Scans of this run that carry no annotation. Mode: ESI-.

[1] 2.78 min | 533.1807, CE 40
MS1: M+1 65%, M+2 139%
(144.897,38)|(158.912,33)|(159.882,17)|(159.894,10)|(160.892,66)
(175.878,10)|(176.887,16)|(186.908,24)|(215.920,21)|(216.919,100)
(233.931,17)|(234.930,84)|(283.265,12)|(501.192,48)

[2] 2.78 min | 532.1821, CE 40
(143.898,37)|(157.914,39)|(158.883,16)|(159.893,63)|(173.908,10)
(174.879,8)|(175.888,15)|(185.909,19)|(214.919,12)|(215.920,100)
(232.929,10)|(233.931,87)|(283.264,9)|(500.193,54)

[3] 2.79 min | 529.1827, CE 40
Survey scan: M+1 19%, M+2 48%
(139.891,5)|(140.899,33)|(154.915,29)|(155.886,19)|(156.894,57)
(170.910,8)|(171.881,10)|(172.889,10)|(182.910,21)|(212.921,100)
(230.932,68)|(283.264,10)|(497.193,32)

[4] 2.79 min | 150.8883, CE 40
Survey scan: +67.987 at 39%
(115.920,4)|(118.898,100)|(150.889,13)

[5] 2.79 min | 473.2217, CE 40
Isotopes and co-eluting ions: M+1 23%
(99.924,100)|(115.919,25)|(116.927,91)|(117.935,8)|(205.159,3)
(283.265,3)|(399.185,2)|(441.231,9)

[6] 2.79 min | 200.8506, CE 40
(99.924,100)|(158.892,4)

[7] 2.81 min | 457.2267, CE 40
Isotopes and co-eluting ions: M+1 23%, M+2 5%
(99.924,7)|(115.919,100)|(116.927,7)|(172.954,5)|(457.226,3)

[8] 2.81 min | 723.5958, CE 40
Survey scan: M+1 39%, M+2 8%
(56.999,3)|(283.265,100)|(284.268,7)|(723.599,32)

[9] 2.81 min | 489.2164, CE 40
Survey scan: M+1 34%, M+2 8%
(70.015,6)|(70.018,4)|(90.932,3)|(99.924,11)|(115.919,100)
(116.927,6)|(331.106,3)|(398.113,3)|(471.931,3)

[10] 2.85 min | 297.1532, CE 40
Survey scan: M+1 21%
(62.963,2)|(79.956,2)|(153.015,1)|(170.004,1)|(183.011,51)
(184.019,3)|(197.027,4)|(209.001,1)|(216.010,2)|(228.990,2)
(236.998,1)|(256.984,3)|(276.990,1)|(297.153,100)

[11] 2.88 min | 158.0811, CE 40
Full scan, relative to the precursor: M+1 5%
(58.028,19)|(98.060,3)|(99.924,3)|(100.932,2)|(113.925,2)
(114.091,6)|(115.919,100)|(116.070,23)|(116.927,3)|(140.071,6)
(141.889,4)|(158.081,10)

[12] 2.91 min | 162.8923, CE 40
(92.994,6)|(101.922,1)|(114.999,1)|(116.920,3)|(116.927,1)
(118.923,1)|(118.992,2)|(119.050,1)|(142.924,1)|(142.992,3)
(145.890,6)|(162.893,100)

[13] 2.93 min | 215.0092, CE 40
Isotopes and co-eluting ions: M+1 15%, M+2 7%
(107.123,2)|(116.927,2)|(116.994,2)|(128.995,3)|(144.008,17)
(166.992,4)|(171.018,3)|(172.003,2)|(175.000,2)|(179.882,2)
(182.859,33)|(194.987,4)|(197.856,4)|(215.010,100)

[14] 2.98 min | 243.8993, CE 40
(61.987,100)|(99.924,7)|(100.925,4)|(151.912,2)|(158.892,2)
(159.893,32)|(197.906,21)|(200.851,11)|(243.900,18)

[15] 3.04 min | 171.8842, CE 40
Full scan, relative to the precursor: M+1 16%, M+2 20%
(58.028,18)|(61.987,72)|(112.076,8)|(125.891,100)|(128.107,10)
(130.086,43)|(139.891,3)|(154.086,9)|(171.884,7)

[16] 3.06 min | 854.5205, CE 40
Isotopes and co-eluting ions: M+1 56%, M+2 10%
(78.958,59)|(85.946,14)|(125.928,14)|(140.011,17)|(283.265,100)
(326.824,20)|(457.483,16)|(465.399,17)|(471.999,16)|(480.307,20)
(656.637,18)

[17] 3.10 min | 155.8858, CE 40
(51.913,1)|(58.028,3)|(73.960,1)|(75.977,1)|(84.044,3)
(91.062,1)|(139.891,10)|(155.886,100)

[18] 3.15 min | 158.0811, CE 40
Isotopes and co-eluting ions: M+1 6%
(58.028,24)|(98.060,5)|(99.924,3)|(100.932,2)|(114.091,7)
(115.919,100)|(116.070,31)|(116.927,4)|(140.071,6)|(141.889,6)
(142.890,3)|(158.082,11)

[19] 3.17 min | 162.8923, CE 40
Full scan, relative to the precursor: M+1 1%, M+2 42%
(68.994,1)|(91.018,1)|(92.994,5)|(116.920,4)|(118.923,1)
(118.992,2)|(142.991,3)|(145.889,6)|(162.893,100)

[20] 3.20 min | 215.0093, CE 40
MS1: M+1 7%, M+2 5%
(114.933,1)|(116.927,3)|(116.994,5)|(128.994,4)|(144.008,13)
(166.992,3)|(171.019,3)|(182.860,45)|(194.987,5)|(195.005,2)
(197.856,5)|(215.010,100)

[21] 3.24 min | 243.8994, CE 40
(61.987,100)|(99.924,4)|(100.925,3)|(119.922,2)|(151.912,3)
(159.893,21)|(197.906,21)|(200.851,7)|(243.900,18)

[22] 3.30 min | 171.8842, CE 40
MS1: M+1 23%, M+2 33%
(58.028,16)|(61.987,72)|(112.076,9)|(125.891,100)|(128.107,10)
(130.086,34)|(139.891,2)|(154.086,7)|(171.884,6)

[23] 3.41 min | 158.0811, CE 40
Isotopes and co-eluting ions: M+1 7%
(58.028,25)|(98.060,4)|(99.924,3)|(100.932,2)|(114.091,8)
(115.919,100)|(116.070,29)|(116.927,4)|(140.071,7)|(141.889,5)
(142.890,2)|(158.081,12)

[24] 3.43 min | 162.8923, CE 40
(68.994,1)|(91.018,1)|(92.994,7)|(94.993,1)|(116.920,3)
(116.927,1)|(118.923,1)|(118.991,2)|(119.049,1)|(135.044,1)
(142.992,2)|(145.890,6)|(154.806,1)|(162.893,100)

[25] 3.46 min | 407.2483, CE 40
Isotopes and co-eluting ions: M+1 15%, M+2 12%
(69.971,3)|(121.031,4)|(147.084,5)|(319.124,5)|(363.186,100)
(407.248,4)

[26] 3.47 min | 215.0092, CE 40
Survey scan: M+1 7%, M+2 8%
(114.933,2)|(116.927,2)|(116.994,5)|(144.008,16)|(166.992,6)
(171.019,5)|(175.001,2)|(177.879,2)|(179.880,2)|(182.859,44)
(194.987,6)|(197.856,4)|(215.010,100)

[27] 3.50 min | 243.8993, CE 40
(61.987,100)|(99.924,5)|(100.925,3)|(151.912,2)|(159.893,23)
(197.906,19)|(200.851,8)|(243.900,18)

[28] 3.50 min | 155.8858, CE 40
(58.028,4)|(84.044,5)|(139.891,9)|(155.886,100)

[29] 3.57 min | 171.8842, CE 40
(58.028,17)|(61.987,69)|(112.075,8)|(125.891,100)|(128.107,14)
(130.086,40)|(154.086,10)|(171.884,6)

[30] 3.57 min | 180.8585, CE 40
(68.994,5)|(79.956,5)|(92.992,16)|(104.994,2)|(115.920,3)
(132.990,2)|(136.871,2)|(136.982,24)|(160.984,3)|(161.001,3)
(163.887,18)|(164.894,8)|(180.858,100)

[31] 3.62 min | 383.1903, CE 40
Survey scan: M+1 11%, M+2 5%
(99.924,62)|(115.919,33)|(116.927,100)|(190.992,2)|(259.000,4)
(383.191,86)

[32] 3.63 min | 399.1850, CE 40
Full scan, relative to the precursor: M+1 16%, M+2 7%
(99.924,27)|(100.932,4)|(115.919,92)|(116.927,4)|(132.922,2)
(338.987,2)|(399.186,100)

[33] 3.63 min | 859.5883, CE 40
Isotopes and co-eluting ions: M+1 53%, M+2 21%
(115.919,100)|(116.927,2)|(158.975,18)|(255.234,3)

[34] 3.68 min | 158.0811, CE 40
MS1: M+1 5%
(58.028,25)|(98.060,5)|(99.924,3)|(114.091,7)|(115.919,100)
(116.070,30)|(116.927,5)|(140.071,6)|(141.889,6)|(142.891,2)
(158.081,10)

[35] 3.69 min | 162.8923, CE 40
(68.994,1)|(91.018,1)|(92.994,7)|(94.992,1)|(116.919,4)
(118.923,1)|(118.991,2)|(119.049,1)|(135.044,1)|(142.992,3)
(145.890,7)|(162.893,100)

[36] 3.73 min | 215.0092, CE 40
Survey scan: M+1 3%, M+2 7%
(91.956,2)|(116.927,3)|(116.994,5)|(128.994,3)|(144.008,15)
(166.991,4)|(171.019,2)|(173.071,2)|(175.000,2)|(182.859,50)
(194.987,6)|(195.006,2)|(197.856,5)|(215.010,100)

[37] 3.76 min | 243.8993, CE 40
(61.987,100)|(99.924,5)|(100.924,3)|(151.913,2)|(159.893,26)
(197.906,20)|(200.851,8)|(243.900,19)

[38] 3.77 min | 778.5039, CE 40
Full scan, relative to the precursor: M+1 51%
(67.907,23)|(71.049,79)|(78.957,100)|(79.011,21)|(248.728,25)
(297.224,51)|(341.213,32)|(431.220,24)|(436.281,49)

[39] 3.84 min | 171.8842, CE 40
(58.028,21)|(61.987,66)|(112.075,12)|(125.891,100)|(128.107,14)
(130.086,39)|(154.086,11)|(171.884,7)

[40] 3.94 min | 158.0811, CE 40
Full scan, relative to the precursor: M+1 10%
(58.028,26)|(98.060,4)|(99.924,3)|(100.932,3)|(113.925,2)
(114.091,8)|(115.919,100)|(116.070,28)|(116.927,3)|(140.070,7)
(141.889,7)|(142.890,3)|(158.081,12)

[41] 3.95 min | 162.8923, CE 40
(91.018,1)|(92.994,5)|(116.919,4)|(118.923,1)|(118.992,2)
(119.013,1)|(142.992,3)|(145.890,7)|(162.893,100)

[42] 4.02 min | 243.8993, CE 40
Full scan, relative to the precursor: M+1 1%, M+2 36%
(61.987,100)|(99.924,5)|(100.925,3)|(115.920,2)|(151.913,2)
(159.893,27)|(197.906,20)|(200.851,9)|(243.900,19)

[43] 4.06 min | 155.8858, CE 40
(58.028,2)|(84.044,4)|(85.028,1)|(139.891,8)|(155.886,100)

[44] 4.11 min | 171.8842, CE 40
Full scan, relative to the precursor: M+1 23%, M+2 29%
(58.028,21)|(61.987,72)|(112.076,7)|(125.891,100)|(128.107,13)
(130.086,42)|(154.086,10)|(171.883,5)

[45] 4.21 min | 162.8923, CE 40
(68.994,1)|(91.017,1)|(92.994,8)|(94.992,1)|(114.999,1)
(116.920,3)|(118.992,2)|(119.049,1)|(135.044,1)|(142.924,1)
(142.992,4)|(145.890,7)|(162.893,100)

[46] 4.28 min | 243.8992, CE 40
(61.987,100)|(99.924,5)|(100.925,3)|(115.919,2)|(151.913,3)
(159.893,26)|(197.906,20)|(200.851,8)|(243.900,19)

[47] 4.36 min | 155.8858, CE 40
(58.028,3)|(84.044,4)|(93.857,1)|(113.925,1)|(115.913,1)
(121.960,1)|(136.894,1)|(139.891,11)|(155.886,100)

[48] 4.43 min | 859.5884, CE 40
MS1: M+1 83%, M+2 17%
(100.933,2)|(115.919,100)|(158.975,26)|(397.846,2)

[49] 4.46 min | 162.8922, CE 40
(68.994,1)|(91.017,1)|(92.994,8)|(116.920,3)|(118.923,1)
(118.991,2)|(123.004,1)|(135.044,1)|(142.992,4)|(145.890,5)
(162.893,100)

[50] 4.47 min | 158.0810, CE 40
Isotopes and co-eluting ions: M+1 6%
(58.028,22)|(98.060,4)|(99.925,4)|(100.932,3)|(114.091,8)
(115.919,100)|(116.070,29)|(116.927,4)|(140.070,7)|(141.889,3)
(142.890,3)|(158.081,13)

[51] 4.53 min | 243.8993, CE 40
(61.987,100)|(99.924,6)|(100.925,2)|(115.919,4)|(151.913,2)
(159.893,26)|(197.906,19)|(200.851,8)|(243.900,18)

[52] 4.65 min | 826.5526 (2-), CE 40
(168.042,2)|(224.069,3)|(239.539,3)|(277.217,15)|(278.220,16)
(279.233,56)|(280.236,51)|(281.238,18)|(471.042,2)|(630.472,3)
(764.524,4)|(765.527,7)|(766.532,100)|(1010.805,3)

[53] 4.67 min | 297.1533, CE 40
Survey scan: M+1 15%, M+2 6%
(79.955,2)|(140.995,2)|(183.011,50)|(184.019,3)|(197.027,4)
(199.850,2)|(216.009,2)|(216.992,2)|(228.989,3)|(239.074,1)
(256.984,4)|(257.007,2)|(276.989,2)|(297.153,100)

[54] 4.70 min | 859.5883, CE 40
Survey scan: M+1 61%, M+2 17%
(99.924,3)|(100.932,2)|(115.919,100)|(116.927,2)|(158.974,23)

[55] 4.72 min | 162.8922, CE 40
(53.970,1)|(91.017,1)|(92.994,8)|(94.992,1)|(116.920,2)
(118.923,1)|(118.992,3)|(142.992,4)|(143.010,1)|(145.890,7)
(162.893,100)

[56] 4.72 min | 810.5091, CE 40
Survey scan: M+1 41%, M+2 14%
(78.958,51)|(283.245,40)|(303.234,70)|(327.234,100)|(449.721,16)
(485.682,15)|(500.285,18)|(625.935,14)

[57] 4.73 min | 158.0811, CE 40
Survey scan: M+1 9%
(58.028,21)|(98.060,4)|(99.924,3)|(114.091,7)|(115.919,100)
(116.070,28)|(116.927,4)|(140.071,6)|(141.889,4)|(158.081,10)

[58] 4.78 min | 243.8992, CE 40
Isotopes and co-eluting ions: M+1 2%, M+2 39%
(61.987,100)|(99.924,5)|(100.925,4)|(115.919,5)|(151.913,2)
(159.893,29)|(197.906,22)|(200.851,10)|(243.900,19)

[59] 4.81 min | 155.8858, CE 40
(57.033,1)|(58.028,3)|(84.044,4)|(86.023,1)|(96.044,1)
(123.031,1)|(139.891,9)|(155.886,100)

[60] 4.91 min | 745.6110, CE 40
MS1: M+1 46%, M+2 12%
(56.020,8)|(78.958,100)|(94.904,9)|(168.043,24)|(427.466,10)
(447.999,9)|(542.437,11)|(557.030,10)|(609.927,10)|(685.531,63)
(699.603,15)

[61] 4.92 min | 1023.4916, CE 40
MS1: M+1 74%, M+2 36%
(90.922,46)|(90.932,100)|(91.930,91)|(93.946,33)|(109.940,11)
(146.922,24)|(147.920,23)|(149.936,96)|(158.198,10)|(192.928,24)
(193.927,55)|(523.933,12)

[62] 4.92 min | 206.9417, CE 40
(75.002,3)|(92.994,5)|(116.994,7)|(118.992,9)|(136.985,2)
(143.049,3)|(147.891,2)|(148.900,3)|(162.982,11)|(164.895,100)
(166.992,7)|(174.860,5)|(186.999,6)|(206.942,15)

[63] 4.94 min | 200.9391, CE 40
(99.925,2)|(130.050,6)|(132.989,2)|(142.897,4)|(158.892,100)
(159.893,3)|(160.986,3)|(161.002,3)|(180.991,6)|(181.008,3)
(200.940,15)

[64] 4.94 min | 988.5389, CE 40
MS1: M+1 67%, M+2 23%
(99.924,4)|(115.919,100)|(116.927,3)|(158.974,24)

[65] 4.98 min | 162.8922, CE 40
(68.994,1)|(91.018,1)|(92.994,6)|(94.992,1)|(114.999,1)
(118.992,1)|(142.991,3)|(145.889,7)|(162.893,100)

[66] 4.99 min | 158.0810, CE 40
(58.028,28)|(98.060,4)|(99.924,3)|(100.932,3)|(114.091,7)
(115.919,100)|(116.070,30)|(116.927,5)|(140.071,8)|(141.889,5)
(142.890,3)|(158.081,14)

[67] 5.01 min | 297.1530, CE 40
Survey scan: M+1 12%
(62.962,4)|(70.085,3)|(89.924,2)|(140.994,3)|(183.011,50)
(184.019,2)|(197.027,5)|(209.002,2)|(216.010,2)|(228.990,3)
(248.996,2)|(256.983,4)|(276.989,3)|(297.153,100)

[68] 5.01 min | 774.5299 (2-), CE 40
(121.504,2)|(168.042,3)|(224.067,3)|(227.202,78)|(253.217,11)
(279.233,91)|(408.663,2)|(506.740,3)|(714.510,100)|(893.400,3)
(994.987,3)|(1455.168,3)

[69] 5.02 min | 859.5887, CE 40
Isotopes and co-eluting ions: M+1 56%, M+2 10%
(78.971,2)|(102.899,2)|(115.919,100)|(116.927,5)|(158.975,25)
(306.837,2)|(433.156,2)|(642.922,2)|(708.293,2)

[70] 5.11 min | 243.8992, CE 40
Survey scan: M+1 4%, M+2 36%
(61.987,100)|(99.924,8)|(100.925,5)|(115.919,11)|(119.922,2)
(151.912,2)|(158.892,3)|(159.893,40)|(197.906,22)|(199.851,3)
(200.851,15)|(243.900,20)

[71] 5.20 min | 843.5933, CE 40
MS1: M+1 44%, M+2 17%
(67.973,2)|(69.983,3)|(77.964,2)|(81.107,3)|(87.914,2)
(115.919,100)|(158.975,25)|(226.919,3)|(545.552,3)|(551.214,3)
(659.753,3)

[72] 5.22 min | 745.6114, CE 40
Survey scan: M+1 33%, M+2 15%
(61.987,20)|(78.958,35)|(80.067,16)|(152.994,24)|(177.964,18)
(235.872,17)|(253.218,27)|(281.249,100)|(297.186,17)|(389.422,17)
(398.129,18)|(470.393,20)|(606.991,18)|(699.602,30)

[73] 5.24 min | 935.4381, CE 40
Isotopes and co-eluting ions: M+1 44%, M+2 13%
(78.958,100)|(139.907,5)|(140.010,9)|(155.902,5)|(196.037,17)
(252.955,7)|(270.966,11)|(279.233,9)|(522.377,5)|(533.194,10)
(535.211,18)|(579.203,34)|(627.201,5)|(843.422,11)

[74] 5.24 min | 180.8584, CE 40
(68.994,2)|(79.956,1)|(92.992,2)|(132.989,1)|(136.982,3)
(139.905,1)|(140.995,1)|(160.984,1)|(161.001,1)|(163.887,6)
(164.895,2)|(180.858,100)

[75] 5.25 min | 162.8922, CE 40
(68.994,1)|(91.017,1)|(92.994,8)|(99.004,1)|(116.920,3)
(116.927,1)|(118.923,1)|(118.992,2)|(121.039,1)|(135.044,1)
(142.924,1)|(142.991,5)|(145.890,7)|(162.893,100)

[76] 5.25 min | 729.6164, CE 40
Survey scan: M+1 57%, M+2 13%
(70.008,47)|(302.685,50)|(489.329,55)|(683.606,100)|(708.984,67)

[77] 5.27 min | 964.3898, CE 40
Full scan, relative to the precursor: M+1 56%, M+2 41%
(78.958,53)|(115.919,36)|(145.889,6)|(161.893,7)|(162.892,34)
(171.893,6)|(241.859,5)|(242.861,50)|(267.891,7)|(279.233,11)
(425.122,9)|(604.160,15)|(652.164,5)|(932.400,100)

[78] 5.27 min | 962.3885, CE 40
(78.957,72)|(122.000,5)|(144.897,5)|(159.894,10)|(160.891,29)
(169.892,6)|(239.861,17)|(240.860,50)|(265.890,5)|(279.233,6)
(423.124,5)|(546.870,5)|(602.163,22)|(930.400,100)

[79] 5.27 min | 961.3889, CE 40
(78.958,72)|(158.893,13)|(159.893,38)|(168.894,6)|(215.922,7)
(238.861,17)|(239.861,58)|(264.892,8)|(279.230,6)|(601.160,20)
(799.922,7)|(915.682,7)|(929.239,9)|(929.405,100)

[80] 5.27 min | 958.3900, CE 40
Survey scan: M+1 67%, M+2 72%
(74.072,8)|(78.957,65)|(156.894,61)|(165.893,8)|(174.836,12)
(219.227,9)|(236.862,61)|(467.126,12)|(598.163,20)|(926.404,100)

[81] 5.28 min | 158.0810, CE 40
(58.028,21)|(98.060,4)|(99.924,4)|(100.932,3)|(112.076,2)
(114.091,6)|(115.919,100)|(116.070,29)|(116.927,3)|(140.071,7)
(141.889,3)|(158.082,12)

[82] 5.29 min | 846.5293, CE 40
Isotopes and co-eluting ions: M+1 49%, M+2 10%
(62.041,8)|(78.957,28)|(93.975,9)|(115.919,10)|(205.123,7)
(281.249,100)|(283.243,42)|(327.233,100)|(465.506,9)|(536.303,12)
(592.245,8)|(846.536,58)

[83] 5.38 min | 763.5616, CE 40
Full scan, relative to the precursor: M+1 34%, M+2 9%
(61.987,38)|(78.958,100)|(122.984,3)|(168.042,25)|(193.801,4)
(214.808,3)|(269.252,4)|(703.542,67)

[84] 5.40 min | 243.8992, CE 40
(61.987,100)|(99.924,16)|(100.925,7)|(115.919,16)|(116.927,3)
(119.922,3)|(158.892,4)|(158.975,3)|(159.893,57)|(197.906,20)
(199.851,4)|(200.090,3)|(200.851,20)|(243.900,16)

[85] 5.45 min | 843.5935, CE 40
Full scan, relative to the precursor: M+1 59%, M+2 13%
(61.987,13)|(74.942,2)|(100.932,4)|(115.919,100)|(116.927,4)
(133.157,2)|(158.974,23)|(221.886,2)|(341.716,2)|(372.734,2)
(375.299,2)|(651.331,2)|(732.726,3)|(763.215,2)

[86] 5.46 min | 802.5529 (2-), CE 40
(253.217,9)|(254.221,13)|(255.234,34)|(256.236,32)|(257.239,9)
(267.232,13)|(277.218,15)|(278.219,17)|(279.231,18)|(280.235,11)
(281.240,6)|(327.234,18)|(741.536,8)|(742.533,100)

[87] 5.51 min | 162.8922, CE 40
(68.994,1)|(92.994,8)|(94.993,1)|(99.024,1)|(116.919,1)
(118.992,1)|(121.039,1)|(142.992,3)|(145.890,7)|(162.893,100)

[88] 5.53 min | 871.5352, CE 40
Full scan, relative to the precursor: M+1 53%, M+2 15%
(78.958,97)|(96.968,23)|(112.086,9)|(152.995,15)|(156.894,8)
(241.012,36)|(269.249,34)|(421.751,11)|(548.646,12)|(559.686,10)
(723.150,11)|(871.540,100)

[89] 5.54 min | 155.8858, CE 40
(58.028,5)|(84.044,3)|(139.891,10)|(155.886,100)

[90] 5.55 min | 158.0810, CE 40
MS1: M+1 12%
(58.028,27)|(98.060,7)|(99.924,4)|(100.932,3)|(114.091,8)
(115.919,100)|(116.070,31)|(116.928,4)|(140.070,8)|(141.889,6)
(142.890,3)|(158.081,14)

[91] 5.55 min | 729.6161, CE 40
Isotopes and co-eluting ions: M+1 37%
(58.987,96)|(98.889,84)|(160.113,95)|(186.906,100)|(194.951,94)
(407.414,95)

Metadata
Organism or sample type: Mus musculus
Instrument: Thermo Q Exactive Plus Orbitrap
Method: negative ion mode, reversed phase C18
Genotype: Fgf21 floxed control (wild type)
Material: heart
Treatment: sham surgery (control)
Time: 8 weeks post-surgery
Sample: surgery: Sham
Title: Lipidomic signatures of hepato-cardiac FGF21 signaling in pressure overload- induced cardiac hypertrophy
